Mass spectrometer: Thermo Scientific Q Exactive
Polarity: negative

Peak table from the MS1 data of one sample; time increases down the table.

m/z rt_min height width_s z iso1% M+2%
116.035 12.02 6.3e4 57 - - -
94.951 12.02 5.3e4 17 - - -
261.067 12.05 3.7e4 32 - - -
140.964 12.07 9.4e4 27 - - -
96.985 12.07 3.4e4 74 - - -
160.025 12.09 5.2e4 15 - - -
381.108 12.09 3.9e4 15 - - -
130.135 12.17 1.0e5 15 - - -
141.071 12.17 8.7e4 15 - - -
95.010 12.17 5.9e4 30 - - -
197.020 12.17 3.6e4 311 - - -
130.041 12.19 3.8e4 22 - - -
162.068 12.24 3.9e4 13 - - -
123.989 12.31 5.8e4 63 - - -
96.977 12.34 1.5e5 74 - - -
140.963 12.39 9.0e4 31 - - -
94.951 12.39 6.1e4 44 - - -
134.973 12.41 3.6e4 63 - - -
115.051 12.44 1.0e5 10 - - -
198.954 12.49 5.3e4 46 - - -
204.913 12.59 4.9e4 41 - - -
188.939 12.61 1.7e5 46 - - -
176.984 12.64 7.3e4 69 - - -
101.981 12.64 4.7e4 46 - - -
182.989 12.64 4.2e4 53 - - -
244.906 12.64 3.6e4 40 - - -
268.925 12.64 3.4e4 40 - - -
228.932 12.66 1.9e5 41 - - -
144.976 12.66 6.5e4 46 - - -
232.979 12.66 6.1e4 70 - - -
270.943 12.68 1.1e5 44 - - -
143.991 12.68 8.2e4 53 - - -
310.936 12.71 4.8e4 41 - - -
162.960 12.73 2.7e5 47 - - -
246.981 12.73 1.4e5 57 - - -
223.020 12.73 1.1e5 76 - - -
173.958 12.73 4.7e4 66 - - -
94.951 12.73 4.7e4 13 - - -
352.946 12.73 4.3e4 43 - - -
272.922 12.73 4.0e4 33 - - -
